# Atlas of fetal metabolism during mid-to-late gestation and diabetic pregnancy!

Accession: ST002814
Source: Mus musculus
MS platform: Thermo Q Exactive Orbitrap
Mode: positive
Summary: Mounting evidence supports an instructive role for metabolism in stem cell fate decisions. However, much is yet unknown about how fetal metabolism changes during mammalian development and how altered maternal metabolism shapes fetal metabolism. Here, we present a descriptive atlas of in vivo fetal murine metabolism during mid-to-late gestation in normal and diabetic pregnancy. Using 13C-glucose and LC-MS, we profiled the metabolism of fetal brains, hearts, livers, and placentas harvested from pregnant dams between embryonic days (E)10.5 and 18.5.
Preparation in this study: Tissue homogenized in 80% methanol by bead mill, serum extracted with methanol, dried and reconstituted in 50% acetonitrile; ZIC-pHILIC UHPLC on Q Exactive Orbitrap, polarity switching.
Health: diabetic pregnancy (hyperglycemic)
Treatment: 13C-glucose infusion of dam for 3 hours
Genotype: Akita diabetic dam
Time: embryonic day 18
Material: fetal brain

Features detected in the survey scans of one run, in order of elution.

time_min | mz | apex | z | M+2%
7.49 | 147.0516 | 1.6e5 | - | -
7.49 | 73.7901 | 8.6e4 | - | -
7.54 | 152.0928 | 1.8e5 | - | -
7.54 | 295.1515 | 1.5e5 | - | -
7.54 | 367.1489 | 8.3e4 | - | -
7.59 | 282.2785 | 1.1e5 | - | -
7.64 | 358.1631 | 1.8e5 | - | -
7.64 | 768.1184 | 1.1e5 | - | -
7.64 | 349.1167 | 9.5e4 | - | -
7.64 | 290.0801 | 8.1e4 | - | -
7.64 | 273.0743 | 7.7e4 | - | -
7.69 | 531.1349 | 1.4e5 | - | -
7.69 | 294.0940 | 1.4e5 | - | -
7.69 | 519.1774 | 1.1e5 | - | -
7.69 | 309.1283 | 7.5e4 | - | -
7.73 | 227.1131 | 1.6e5 | - | -
7.73 | 266.1227 | 1.1e5 | - | -
7.73 | 361.1817 | 8.4e4 | - | -
7.73 | 98.9830 | 7.3e4 | - | -
7.73 | 86.0515 | 4.8e4 | - | -
7.78 | 523.1460 | 1.4e5 | - | -
7.78 | 513.1377 | 1.4e5 | - | -
7.78 | 175.0896 | 9.3e4 | - | -
7.78 | 105.0855 | 8.3e4 | - | -
7.78 | 342.2015 | 6.1e4 | - | -
7.83 | 175.0711 | 1.7e5 | - | -
7.83 | 207.1339 | 1.3e5 | - | -
7.83 | 198.0523 | 1.3e5 | - | -
7.83 | 471.1396 | 8.9e4 | - | -
7.83 | 150.0180 | 8.8e4 | - | -
7.83 | 319.1257 | 8.2e4 | - | -
7.83 | 149.0152 | 7.2e4 | - | -
7.83 | 106.0883 | 5.8e4 | - | -
7.83 | 241.1540 | 5.0e4 | - | -
7.83 | 85.0482 | 4.1e4 | - | -
7.88 | 84.0449 | 1.7e5 | - | -
7.88 | 148.0421 | 1.3e5 | - | -
7.88 | 104.0658 | 1.2e5 | - | -
7.88 | 104.0785 | 1.1e5 | - | -
7.88 | 238.0445 | 9.0e4 | - | -
7.88 | 103.0586 | 7.3e4 | - | -
7.88 | 80.9731 | 6.6e4 | - | -
7.88 | 105.0624 | 6.3e4 | - | -
7.88 | 89.0705 | 5.6e4 | - | -
7.88 | 148.0844 | 5.1e4 | - | -
7.93 | 287.1361 | 1.8e5 | - | -
7.93 | 339.1072 | 1.8e5 | - | -
7.93 | 156.0416 | 1.2e5 | - | -
7.93 | 421.1101 | 1.2e5 | - | -
7.93 | 297.1470 | 6.7e4 | - | -
7.93 | 91.7837 | 6.0e4 | - | -
7.98 | 353.1074 | 1.3e5 | - | -
7.98 | 148.0401 | 1.2e5 | - | -
7.98 | 339.1419 | 1.1e5 | - | -
7.98 | 149.0574 | 1.1e5 | - | -
7.98 | 178.0597 | 1.0e5 | - | -
7.98 | 191.1638 | 7.4e4 | - | -
7.98 | 130.0471 | 6.7e4 | - | -
7.98 | 425.0427 | 6.7e4 | - | -
7.98 | 71.0728 | 6.4e4 | - | -
7.98 | 128.0705 | 5.0e4 | - | -
7.98 | 150.0753 | 4.8e4 | - | -
7.98 | 70.0652 | 2.7e4 | - | -
8.03 | 222.0286 | 1.5e5 | - | -
8.03 | 274.0677 | 7.9e4 | - | -
8.09 | 336.1394 | 1.1e5 | - | -
8.09 | 384.1138 | 8.4e4 | - | -
8.09 | 176.0283 | 7.3e4 | - | -
8.09 | 359.1471 | 7.1e4 | - | -
8.14 | 88.0397 | 1.6e5 | - | -
8.14 | 301.1262 | 1.4e5 | - | -
8.14 | 198.0843 | 1.3e5 | - | -
8.14 | 351.1979 | 6.5e4 | - | -
8.14 | 177.0521 | 6.3e4 | - | -
8.14 | 428.1772 | 6.2e4 | - | -
8.14 | 387.1898 | 4.8e4 | - | -
8.14 | 264.0541 | 4.1e4 | - | -
8.14 | 114.0550 | 3.0e4 | - | -
8.14 | 71.0728 | 2.3e4 | - | -
8.19 | 245.1125 | 1.8e5 | - | -
8.19 | 116.0343 | 1.7e5 | - | -
8.19 | 246.0789 | 1.2e5 | - | -
8.19 | 263.0540 | 9.0e4 | - | -
8.19 | 102.1280 | 8.7e4 | - | -
8.19 | 177.1000 | 7.5e4 | - | -
8.19 | 179.1131 | 5.9e4 | - | -
8.19 | 164.0914 | 5.8e4 | - | -
8.19 | 134.0864 | 5.0e4 | - | -
8.19 | 134.0271 | 4.5e4 | - | -
8.19 | 381.0780 | 3.6e4 | - | -
8.24 | 378.0693 | 1.9e5 | 1 | -
8.24 | 302.0628 | 1.2e5 | - | -
8.24 | 329.1482 | 8.1e4 | - | -
8.24 | 230.1396 | 7.1e4 | - | -
8.24 | 214.0105 | 6.0e4 | - | -
8.24 | 113.0711 | 6.0e4 | - | -
8.24 | 308.0653 | 5.6e4 | - | -
8.24 | 221.1126 | 5.3e4 | - | -
8.24 | 275.0519 | 5.0e4 | - | -
8.24 | 298.0959 | 4.9e4 | - | -
8.24 | 238.0917 | 4.5e4 | - | -
8.24 | 309.0678 | 4.1e4 | - | -
8.24 | 306.0923 | 3.1e4 | - | -
8.24 | 119.0582 | 3.0e4 | - | -
8.24 | 361.1534 | 2.4e4 | - | -
8.29 | 282.1177 | 1.8e5 | - | -
8.29 | 306.0575 | 1.4e5 | 1 | -
8.29 | 431.0717 | 1.1e5 | - | -
8.29 | 112.0507 | 9.2e4 | - | -
8.29 | 187.0187 | 5.7e4 | - | -
8.29 | 359.0960 | 4.5e4 | - | -
8.29 | 270.0998 | 4.2e4 | - | -
8.29 | 207.0973 | 4.0e4 | - | -
8.29 | 198.0127 | 3.9e4 | - | -
8.29 | 248.0526 | 3.9e4 | - | -
8.29 | 250.9980 | 3.6e4 | - | -
8.29 | 593.0865 | 2.7e4 | - | -
8.29 | 111.0555 | 2.7e4 | - | -
8.29 | 360.0598 | 2.4e4 | - | -
8.35 | 356.0861 | 1.9e5 | 1 | -
8.35 | 310.1122 | 9.3e4 | - | -
8.35 | 184.0966 | 7.9e4 | - | -
8.35 | 264.0470 | 7.0e4 | - | -
8.35 | 134.0810 | 6.7e4 | - | -
8.35 | 193.0575 | 6.0e4 | - | -
8.35 | 345.0336 | 4.9e4 | - | -
8.35 | 146.9801 | 4.1e4 | - | -
8.35 | 164.0552 | 3.5e4 | - | -
8.35 | 345.1400 | 2.9e4 | - | -
8.35 | 207.1239 | 2.1e4 | - | -
8.35 | 318.1288 | 1.7e4 | - | -
8.40 | 276.1183 | 1.4e5 | 1 | -
8.40 | 142.0259 | 1.2e5 | - | -
8.40 | 360.1491 | 9.1e4 | - | -
8.40 | 205.0815 | 9.1e4 | - | -
8.40 | 340.0270 | 8.6e4 | - | -
8.40 | 263.0492 | 6.8e4 | - | -
8.40 | 508.1077 | 5.8e4 | - | -
8.40 | 347.0242 | 5.8e4 | - | -
8.40 | 172.0716 | 4.6e4 | - | -
8.40 | 158.0809 | 3.8e4 | - | -
8.40 | 442.1845 | 3.6e4 | - | -
8.40 | 332.1556 | 3.3e4 | - | -
8.40 | 276.0836 | 3.2e4 | - | -
8.40 | 237.1956 | 2.7e4 | - | -
8.40 | 280.1022 | 2.4e4 | - | -
8.40 | 423.1819 | 2.2e4 | - | -
8.40 | 178.0707 | 2.1e4 | - | -
8.40 | 143.0394 | 2.0e4 | - | -
8.40 | 168.1230 | 1.3e4 | - | -
8.45 | 212.0142 | 1.4e5 | - | -
8.45 | 611.0980 | 1.3e5 | 1 | 27
8.45 | 212.0594 | 1.2e5 | - | -
8.45 | 212.1047 | 1.1e5 | - | -
8.45 | 152.0470 | 9.7e4 | - | -
8.45 | 630.0700 | 9.4e4 | - | -
8.45 | 260.0526 | 7.0e4 | - | -
8.45 | 195.0876 | 4.0e4 | - | -
8.45 | 422.0346 | 3.6e4 | - | -
8.45 | 365.1048 | 3.5e4 | - | -
8.45 | 97.0278 | 2.9e4 | - | -
8.45 | 288.1183 | 2.9e4 | - | -
8.45 | 249.0631 | 2.8e4 | - | -
8.45 | 156.1017 | 2.1e4 | - | -
8.45 | 189.1131 | 1.6e4 | - | -
8.50 | 450.0176 | 1.9e5 | 1 | -
8.50 | 855.0640 | 1.7e5 | - | -
8.50 | 615.1529 | 1.3e5 | 1 | -
8.50 | 491.0315 | 1.2e5 | 1 | -
8.50 | 262.1027 | 1.1e5 | - | -
8.50 | 180.0864 | 1.0e5 | - | -
8.50 | 255.0639 | 1.0e5 | - | -
8.50 | 639.1231 | 9.6e4 | - | -
8.50 | 519.1777 | 7.5e4 | - | -
8.50 | 506.0131 | 5.5e4 | - | -
8.50 | 614.1076 | 4.1e4 | - | -
8.50 | 138.0548 | 3.3e4 | - | -
8.50 | 319.1239 | 2.5e4 | - | -
8.50 | 246.1331 | 2.3e4 | - | -
8.50 | 349.0731 | 2.2e4 | - | -
8.50 | 343.1232 | 2.1e4 | - | -
8.50 | 166.0972 | 1.9e4 | - | -
8.50 | 210.0607 | 1.8e4 | - | -
8.50 | 243.1368 | 1.7e4 | - | -
8.56 | 195.0423 | 1.8e5 | - | -
8.56 | 749.1063 | 1.1e5 | - | -
8.56 | 142.0436 | 6.3e4 | - | -
8.56 | 146.0268 | 6.0e4 | - | -
8.56 | 466.0610 | 5.3e4 | - | -
8.56 | 119.0897 | 5.2e4 | - | -
8.56 | 591.0378 | 5.0e4 | - | -
8.56 | 353.0611 | 3.8e4 | - | -
8.56 | 125.0710 | 3.5e4 | - | -
8.56 | 257.0415 | 2.7e4 | - | -
8.56 | 433.0523 | 2.6e4 | - | -
8.56 | 382.1995 | 2.2e4 | - | -
8.56 | 450.0041 | 2.1e4 | - | -
8.56 | 611.0104 | 2.0e4 | - | -
8.56 | 468.0153 | 1.9e4 | - | -
8.56 | 107.0077 | 1.5e4 | - | -
8.56 | 225.1228 | 1.3e4 | - | -
8.61 | 79.0217 | 1.6e5 | - | -
8.61 | 175.0823 | 9.0e4 | - | -
8.61 | 890.1249 | 4.9e4 | - | -
8.61 | 154.0441 | 3.8e4 | - | -
8.61 | 732.0541 | 3.7e4 | - | -
8.61 | 382.1337 | 3.5e4 | - | -
8.61 | 422.2235 | 3.2e4 | - | -
8.61 | 245.0417 | 3.0e4 | - | -
8.66 | 241.0484 | 1.5e5 | - | -
8.66 | 851.0920 | 1.4e5 | - | -
8.66 | 110.0715 | 1.2e5 | - | -
8.66 | 142.0309 | 1.2e5 | - | -
8.66 | 213.0938 | 9.1e4 | - | -
8.66 | 235.0920 | 7.5e4 | - | -
8.66 | 469.1048 | 6.2e4 | - | -
8.66 | 142.0336 | 5.7e4 | - | -
8.66 | 142.0493 | 5.6e4 | - | -
8.66 | 271.1045 | 5.0e4 | - | -
8.66 | 142.0024 | 4.3e4 | - | -
8.66 | 992.1110 | 4.0e4 | - | -
8.66 | 212.1240 | 4.0e4 | - | -
8.66 | 245.0893 | 3.4e4 | - | -
8.66 | 156.1282 | 3.1e4 | - | -
8.66 | 156.0562 | 3.0e4 | - | -
8.66 | 449.1090 | 2.8e4 | - | -
8.66 | 156.0261 | 2.6e4 | - | -
8.66 | 217.0815 | 2.5e4 | - | -
8.66 | 431.0904 | 2.3e4 | - | -
8.66 | 284.0789 | 2.0e4 | - | -
8.66 | 261.1075 | 1.4e4 | - | -
8.71 | 706.1015 | 1.9e5 | - | -
8.71 | 220.0033 | 1.8e5 | - | -
8.71 | 343.0114 | 8.3e4 | - | -
8.71 | 143.0234 | 8.1e4 | - | -
8.71 | 466.0195 | 7.8e4 | - | -
8.71 | 587.0658 | 5.9e4 | - | -
8.71 | 319.1604 | 5.8e4 | - | -
8.71 | 309.1649 | 5.6e4 | - | -
8.71 | 607.0390 | 4.2e4 | - | -
8.71 | 494.1325 | 3.9e4 | - | -
8.71 | 212.1388 | 3.8e4 | - | -
8.71 | 157.0736 | 3.8e4 | - | -
8.71 | 146.1648 | 3.6e4 | - | -
8.71 | 179.9819 | 2.9e4 | - | -
8.71 | 263.1059 | 1.8e4 | - | -
8.71 | 385.0581 | 1.7e4 | - | -
8.71 | 185.9899 | 1.6e4 | - | -
8.71 | 213.1330 | 1.5e4 | - | -
8.71 | 132.0792 | 1.1e4 | - | -
8.77 | 305.0266 | 1.9e5 | - | -
8.77 | 184.0822 | 1.3e5 | - | -
8.77 | 446.0455 | 1.2e5 | - | -
8.77 | 221.0765 | 5.9e4 | - | -
8.77 | 205.0346 | 5.0e4 | - | -
8.77 | 137.0456 | 4.6e4 | - | -
8.77 | 212.1154 | 3.4e4 | - | -
8.77 | 327.0076 | 3.3e4 | - | -
8.77 | 232.1400 | 3.2e4 | - | -
8.77 | 156.0239 | 3.1e4 | - | -
8.77 | 290.1451 | 3.0e4 | - | -
8.77 | 304.1608 | 2.8e4 | - | -
8.77 | 380.1574 | 2.5e4 | - | -
8.77 | 364.0930 | 2.3e4 | - | -
8.77 | 283.0982 | 1.7e4 | - | -
8.77 | 246.0485 | 1.7e4 | - | -
8.82 | 142.0705 | 1.7e5 | - | -
8.82 | 141.9800 | 1.2e5 | - | -
8.82 | 277.0958 | 1.1e5 | 1 | -
8.82 | 490.0723 | 6.7e4 | - | -
8.82 | 233.1492 | 6.5e4 | - | -
8.82 | 142.0060 | 6.3e4 | - | -
8.82 | 141.9834 | 5.0e4 | - | -
8.82 | 631.0911 | 3.6e4 | - | -
8.82 | 559.1569 | 3.3e4 | - | -
8.82 | 219.1335 | 2.9e4 | - | -
8.82 | 209.0588 | 2.4e4 | - | -
8.82 | 305.1083 | 2.4e4 | - | -
8.82 | 262.1390 | 2.2e4 | - | -
8.82 | 409.1212 | 1.9e4 | - | -
8.87 | 144.9819 | 7.5e4 | - | -
8.87 | 422.9778 | 4.6e4 | - | -
8.87 | 545.9857 | 3.8e4 | - | -
8.87 | 247.1397 | 3.7e4 | - | -
8.87 | 136.0967 | 1.7e4 | - | -
8.87 | 280.2628 | 1.3e4 | - | -
8.92 | 335.0728 | 1.6e5 | 1 | -
8.92 | 248.0871 | 5.4e4 | - | -
8.92 | 403.0033 | 3.1e4 | - | -
8.92 | 465.0772 | 3.1e4 | - | -
8.92 | 476.0920 | 2.8e4 | - | -
8.92 | 640.1258 | 2.5e4 | - | -
8.92 | 311.0896 | 2.3e4 | - | -
8.92 | 291.1115 | 2.3e4 | - | -
8.92 | 401.9173 | 2.0e4 | - | -
8.92 | 452.3209 | 1.2e4 | - | -
8.98 | 212.0865 | 1.8e5 | - | -
8.98 | 212.0622 | 1.6e5 | - | -
8.98 | 617.8220 | 8.9e4 | - | -
8.98 | 233.1127 | 8.5e4 | - | -
8.98 | 184.0976 | 5.8e4 | - | -
8.98 | 379.9353 | 5.5e4 | - | -
8.98 | 299.9693 | 5.3e4 | - | -
8.98 | 543.0736 | 5.2e4 | - | -
8.98 | 502.9433 | 5.1e4 | - | -
8.98 | 261.9846 | 4.4e4 | - | -
8.98 | 270.0635 | 2.7e4 | - | -
8.98 | 308.0287 | 2.2e4 | - | -
8.98 | 247.0930 | 2.2e4 | - | -
8.98 | 457.9248 | 1.9e4 | - | -
8.98 | 304.0784 | 1.5e4 | - | -
9.03 | 588.0852 | 8.8e4 | - | -
9.03 | 205.0816 | 8.6e4 | - | -
9.03 | 88.1125 | 7.2e4 | - | -
9.03 | 459.9012 | 6.4e4 | - | -
9.03 | 522.2022 | 4.3e4 | - | -
9.03 | 212.0496 | 3.9e4 | - | -
9.03 | 212.0779 | 3.5e4 | - | -
9.03 | 198.0214 | 3.4e4 | - | -
9.03 | 116.0108 | 3.1e4 | - | -
9.03 | 198.0655 | 2.8e4 | - | -
9.03 | 198.1056 | 2.6e4 | - | -
9.03 | 443.9418 | 2.4e4 | - | -
9.03 | 166.1072 | 2.4e4 | - | -
9.03 | 284.1331 | 2.1e4 | - | -
9.03 | 329.1559 | 2.1e4 | - | -
9.03 | 438.8413 | 1.8e4 | - | -
9.03 | 359.9610 | 1.7e4 | - | -
9.03 | 213.0148 | 1.6e4 | - | -
9.03 | 150.0581 | 1.3e4 | - | -
9.03 | 107.0705 | 1.1e4 | - | -
9.08 | 212.0581 | 1.2e5 | - | -
9.08 | 389.1307 | 9.5e4 | - | -
9.08 | 98.9846 | 8.9e4 | - | -
9.08 | 285.1203 | 7.8e4 | - | -
9.08 | 181.0705 | 6.8e4 | - | -
9.08 | 706.0822 | 6.6e4 | - | -
9.08 | 207.0052 | 6.4e4 | - | -
9.08 | 109.0287 | 6.0e4 | - | -
9.08 | 545.0432 | 4.3e4 | - | -
9.08 | 132.1018 | 4.3e4 | - | -
9.08 | 140.0106 | 3.9e4 | - | -
9.08 | 202.9741 | 3.7e4 | - | -
9.08 | 353.9196 | 3.6e4 | - | -
9.08 | 416.8594 | 3.4e4 | - | -
9.08 | 284.0829 | 2.8e4 | - | -
9.08 | 179.0482 | 2.7e4 | - | -
9.08 | 433.8859 | 2.6e4 | - | -
9.08 | 337.1149 | 2.2e4 | - | -
9.08 | 301.0699 | 2.1e4 | - | -
9.08 | 706.6543 | 2.1e4 | - | -
9.08 | 199.0941 | 2.0e4 | - | -
9.08 | 400.8996 | 1.9e4 | - | -
9.08 | 166.0861 | 1.8e4 | - | -
9.08 | 93.0654 | 1.6e4 | - | -
9.13 | 310.0961 | 1.2e5 | - | -
9.13 | 617.9476 | 1.1e5 | - | -
9.13 | 188.1755 | 9.1e4 | - | -
9.13 | 256.9272 | 6.4e4 | - | -
9.13 | 228.1227 | 5.2e4 | - | -
9.13 | 706.2250 | 5.2e4 | - | -
9.13 | 617.6968 | 5.1e4 | - | -
9.13 | 304.0591 | 4.7e4 | - | -
9.13 | 225.0155 | 4.3e4 | - | -
9.13 | 562.1537 | 4.2e4 | - | -
9.13 | 336.8932 | 4.2e4 | - | -
9.13 | 198.0762 | 3.9e4 | - | -
9.13 | 705.9387 | 3.9e4 | - | -
9.13 | 706.3686 | 3.9e4 | - | -
9.13 | 386.1453 | 3.7e4 | - | -
9.13 | 469.0485 | 3.7e4 | - | -
9.13 | 414.8833 | 2.8e4 | - | -
9.13 | 308.1493 | 2.7e4 | - | -
9.13 | 246.0360 | 2.7e4 | - | -
9.13 | 308.2327 | 2.6e4 | - | -
9.13 | 308.1069 | 2.5e4 | - | -
9.13 | 707.0953 | 2.3e4 | - | -
9.13 | 333.0856 | 2.3e4 | - | -
9.13 | 249.0459 | 2.3e4 | - | -
9.13 | 279.6853 | 2.1e4 | - | -
9.13 | 198.1121 | 1.9e4 | - | -
9.13 | 289.0381 | 1.9e4 | - | -
9.13 | 512.9470 | 1.9e4 | - | -
9.13 | 136.0514 | 1.6e4 | - | -
9.13 | 273.9536 | 1.6e4 | - | -
9.13 | 152.0736 | 1.5e4 | - | -
9.13 | 260.0440 | 1.5e4 | - | -
9.13 | 152.0704 | 1.3e4 | - | -
9.13 | 170.1285 | 1.1e4 | - | -
9.13 | 182.0811 | 1.1e4 | - | -
9.13 | 180.1017 | 9.8e3 | - | -
9.18 | 212.0841 | 1.7e5 | - | -
9.18 | 194.1173 | 1.2e5 | - | -
9.18 | 618.0728 | 1.1e5 | - | -
9.18 | 109.0763 | 1.1e5 | - | -
9.18 | 618.1981 | 6.7e4 | - | -
9.18 | 618.3231 | 6.5e4 | - | -
9.18 | 264.0467 | 5.9e4 | - | -
9.18 | 432.0655 | 5.3e4 | 1 | -
9.18 | 267.0565 | 5.0e4 | - | -
